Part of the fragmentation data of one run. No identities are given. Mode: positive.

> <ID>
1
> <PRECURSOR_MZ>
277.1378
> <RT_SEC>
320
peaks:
mz 78.939, h 19.6; mz 92.036, h 15.7; mz 92.889, h 11.8; mz 99.985, h 23.5; mz 116.061, h 16.9; mz 121.099, h 14.5;
mz 151.110, h 10.6; mz 159.979, h 11.8; mz 188.923, h 18.0; mz 191.104, h 14.1; mz 193.121, h 17.7; mz 235.004, h 10.2;
mz 237.114, h 14.5; mz 237.163, h 27.4; mz 241.931, h 19.6; mz 261.084, h 18.0; mz 275.103, h 16.1; mz 275.136, h 21.2;
mz 275.225, h 12.5; mz 277.141, h 100.0
$$$$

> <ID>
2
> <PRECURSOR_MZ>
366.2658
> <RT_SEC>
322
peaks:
mz 123.953, h 47.3; mz 164.101, h 40.0; mz 183.106, h 76.4; mz 196.136, h 78.1; mz 205.069, h 83.6; mz 207.144, h 70.9;
mz 211.090, h 63.6; mz 223.192, h 49.1; mz 226.113, h 56.4; mz 227.963, h 69.1; mz 233.055, h 74.5; mz 252.214, h 61.8;
mz 253.075, h 74.5; mz 257.140, h 49.1; mz 267.152, h 83.6; mz 282.768, h 58.1; mz 305.205, h 76.4; mz 307.183, h 61.8;
mz 311.686, h 70.9; mz 312.125, h 69.1; mz 319.713, h 100.0; mz 338.205, h 63.6; mz 348.254, h 80.0; mz 349.241, h 80.0;
mz 352.862, h 43.6; mz 358.018, h 49.1; mz 364.172, h 81.8; mz 364.221, h 67.3
$$$$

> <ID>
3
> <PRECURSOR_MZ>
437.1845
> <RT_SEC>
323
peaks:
mz 99.949, h 34.1; mz 121.024, h 33.3; mz 123.077, h 34.1; mz 225.028, h 31.7; mz 225.189, h 31.7; mz 228.228, h 25.4;
mz 297.284, h 43.6; mz 302.150, h 37.3; mz 302.880, h 36.5; mz 332.697, h 31.0; mz 339.183, h 29.4; mz 378.248, h 31.7;
mz 382.230, h 34.9; mz 389.227, h 32.5; mz 393.965, h 26.2; mz 409.189, h 22.2; mz 414.768, h 29.4; mz 415.056, h 27.0;
mz 417.281, h 23.0; mz 418.290, h 26.2; mz 419.202, h 23.0; mz 421.303, h 22.2; mz 421.757, h 44.4; mz 422.239, h 24.6;
mz 434.261, h 28.6; mz 435.209, h 31.7; mz 435.222, h 46.8; mz 435.271, h 100.0
$$$$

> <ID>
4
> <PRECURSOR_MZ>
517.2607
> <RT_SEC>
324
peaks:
mz 105.071, h 68.4; mz 126.902, h 98.2; mz 145.101, h 82.4; mz 171.114, h 71.9; mz 179.033, h 68.4; mz 211.110, h 87.7;
mz 223.171, h 77.2; mz 243.131, h 82.4; mz 282.116, h 71.9; mz 291.171, h 71.9; mz 307.183, h 73.7; mz 349.003, h 100.0;
mz 352.283, h 70.1; mz 372.234, h 71.9; mz 386.170, h 82.4; mz 406.211, h 80.7; mz 414.208, h 84.2; mz 416.260, h 100.0;
mz 444.248, h 86.0; mz 483.308, h 73.7; mz 487.289, h 86.0; mz 493.318, h 89.5; mz 498.317, h 70.1; mz 499.309, h 70.1;
mz 501.312, h 75.4; mz 514.255, h 70.1; mz 514.680, h 77.2; mz 515.172, h 75.4
$$$$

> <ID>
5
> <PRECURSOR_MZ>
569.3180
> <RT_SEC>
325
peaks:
mz 109.066, h 40.2; mz 111.088, h 49.4; mz 151.076, h 60.9; mz 189.126, h 57.5; mz 193.126, h 58.6; mz 213.104, h 50.6;
mz 217.112, h 40.2; mz 242.055, h 41.4; mz 291.197, h 48.3; mz 292.169, h 55.2; mz 348.427, h 51.7; mz 352.268, h 63.2;
mz 361.219, h 39.1; mz 378.035, h 44.8; mz 387.231, h 42.5; mz 401.275, h 49.4; mz 422.259, h 39.1; mz 435.183, h 59.8;
mz 437.199, h 46.0; mz 513.394, h 43.7; mz 515.321, h 49.4; mz 519.359, h 39.1; mz 527.336, h 39.1; mz 531.990, h 47.1;
mz 533.327, h 44.8; mz 553.396, h 51.7; mz 567.291, h 71.3; mz 567.351, h 100.0
$$$$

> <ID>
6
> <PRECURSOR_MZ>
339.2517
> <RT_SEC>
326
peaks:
mz 108.003, h 7.8; mz 157.102, h 9.0; mz 197.105, h 8.2; mz 236.731, h 7.4; mz 239.171, h 9.0; mz 240.151, h 9.9;
mz 247.104, h 11.8; mz 249.739, h 8.6; mz 261.815, h 8.0; mz 275.198, h 7.1; mz 281.107, h 8.6; mz 281.244, h 8.8;
mz 285.038, h 10.3; mz 295.194, h 9.2; mz 296.005, h 9.9; mz 297.112, h 8.6; mz 312.727, h 8.0; mz 317.113, h 10.7;
mz 319.211, h 8.0; mz 320.233, h 6.7; mz 321.234, h 8.8; mz 322.241, h 10.5; mz 332.221, h 8.6; mz 337.102, h 100.0;
mz 337.159, h 9.9; mz 337.195, h 8.0; mz 337.241, h 14.5; mz 339.250, h 14.1
$$$$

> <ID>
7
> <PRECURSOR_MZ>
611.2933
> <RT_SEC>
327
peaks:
mz 171.101, h 54.9; mz 202.932, h 84.5; mz 209.056, h 63.4; mz 211.015, h 47.9; mz 211.086, h 83.1; mz 217.156, h 63.4;
mz 267.163, h 53.5; mz 295.199, h 54.9; mz 303.120, h 53.5; mz 320.145, h 71.8; mz 353.263, h 54.9; mz 357.183, h 67.6;
mz 362.230, h 49.3; mz 369.134, h 47.9; mz 405.277, h 62.0; mz 421.267, h 59.2; mz 447.211, h 47.9; mz 449.917, h 57.7;
mz 501.326, h 54.9; mz 545.351, h 60.6; mz 548.963, h 53.5; mz 549.015, h 49.3; mz 567.277, h 76.1; mz 573.452, h 53.5;
mz 577.333, h 52.1; mz 590.318, h 52.1; mz 594.212, h 56.4; mz 609.289, h 100.0
$$$$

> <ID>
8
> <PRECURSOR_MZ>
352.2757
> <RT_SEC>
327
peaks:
mz 137.097, h 60.6; mz 157.104, h 71.8; mz 159.049, h 83.1; mz 176.113, h 87.3; mz 179.091, h 46.5; mz 235.129, h 52.1;
mz 239.167, h 100.0; mz 251.131, h 31.0; mz 257.090, h 46.5; mz 263.212, h 18.3; mz 266.132, h 71.8; mz 279.851, h 42.2;
mz 281.124, h 88.7; mz 293.236, h 83.1; mz 307.194, h 50.7; mz 309.162, h 57.8; mz 327.170, h 59.2; mz 331.189, h 83.1;
mz 333.202, h 46.5; mz 335.218, h 43.6; mz 338.143, h 25.4; mz 341.239, h 46.5; mz 350.087, h 46.5; mz 350.240, h 46.5;
mz 350.687, h 23.9
$$$$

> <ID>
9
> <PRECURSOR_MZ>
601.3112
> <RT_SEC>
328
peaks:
mz 123.082, h 48.0; mz 124.086, h 37.3; mz 125.022, h 39.2; mz 129.934, h 39.2; mz 170.121, h 44.1; mz 187.109, h 43.1;
mz 214.041, h 43.1; mz 227.129, h 40.2; mz 230.154, h 44.1; mz 243.119, h 39.2; mz 277.167, h 37.3; mz 290.061, h 53.9;
mz 339.044, h 49.0; mz 345.192, h 47.1; mz 363.208, h 72.6; mz 365.151, h 56.9; mz 383.119, h 38.2; mz 401.153, h 38.2;
mz 411.225, h 41.2; mz 413.220, h 94.1; mz 414.215, h 52.0; mz 416.266, h 47.1; mz 479.205, h 42.2; mz 583.319, h 100.0;
mz 584.354, h 38.2; mz 587.348, h 39.2; mz 595.285, h 50.0; mz 599.327, h 44.1
$$$$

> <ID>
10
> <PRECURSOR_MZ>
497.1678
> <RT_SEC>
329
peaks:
mz 99.068, h 87.0; mz 107.088, h 100.0; mz 109.100, h 70.4; mz 135.058, h 90.8; mz 149.099, h 75.9; mz 150.041, h 81.5;
mz 196.209, h 44.4; mz 291.197, h 51.9; mz 295.198, h 72.2; mz 305.035, h 51.9; mz 324.217, h 63.0; mz 351.238, h 51.9;
mz 389.161, h 59.3; mz 399.110, h 48.2; mz 410.228, h 88.9; mz 412.242, h 75.9; mz 413.120, h 81.5; mz 420.287, h 94.4;
mz 424.750, h 70.4; mz 427.285, h 57.4; mz 428.330, h 53.7; mz 441.229, h 51.9; mz 453.118, h 70.4; mz 458.455, h 51.9;
mz 481.294, h 72.2; mz 494.367, h 72.2; mz 495.106, h 46.3; mz 495.224, h 51.9
$$$$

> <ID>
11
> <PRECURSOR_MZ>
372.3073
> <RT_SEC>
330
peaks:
mz 162.141, h 30.8; mz 201.144, h 28.2; mz 221.113, h 29.1; mz 233.113, h 34.2; mz 239.076, h 38.5; mz 254.250, h 35.9;
mz 255.258, h 35.0; mz 261.094, h 41.0; mz 265.139, h 32.5; mz 279.188, h 35.9; mz 280.197, h 33.3; mz 280.237, h 22.2;
mz 281.094, h 37.6; mz 296.139, h 40.2; mz 297.072, h 40.2; mz 303.085, h 31.6; mz 304.191, h 37.6; mz 317.234, h 39.3;
mz 325.185, h 24.8; mz 327.295, h 25.6; mz 327.933, h 23.9; mz 347.214, h 44.4; mz 355.245, h 28.2; mz 365.221, h 26.5;
mz 367.087, h 27.3; mz 370.240, h 29.1; mz 370.301, h 21.4; mz 372.313, h 100.0
$$$$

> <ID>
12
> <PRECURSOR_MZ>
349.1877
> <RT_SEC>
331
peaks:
mz 109.102, h 84.9; mz 125.097, h 90.6; mz 174.989, h 69.8; mz 191.102, h 77.4; mz 229.197, h 79.3; mz 231.136, h 79.3;
mz 238.157, h 69.8; mz 239.166, h 77.4; mz 286.354, h 62.3; mz 287.750, h 64.2; mz 289.153, h 81.1; mz 293.048, h 64.2;
mz 293.147, h 73.6; mz 296.133, h 92.5; mz 303.209, h 60.4; mz 305.167, h 100.0; mz 307.142, h 88.7; mz 307.212, h 71.7;
mz 311.152, h 86.8; mz 312.294, h 62.3; mz 315.196, h 73.6; mz 325.886, h 67.9; mz 329.265, h 62.3; mz 330.219, h 79.3;
mz 331.204, h 77.4; mz 339.224, h 86.8; mz 347.178, h 96.2; mz 347.222, h 84.9
$$$$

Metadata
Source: Homo sapiens
Instrument: maXis
Sample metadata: method: electrospray ionization (positive), C18 reverse phase, maXis Impact; extract: ethanol-water (1:1); clinical group: healthy; material: skin swab
Dataset: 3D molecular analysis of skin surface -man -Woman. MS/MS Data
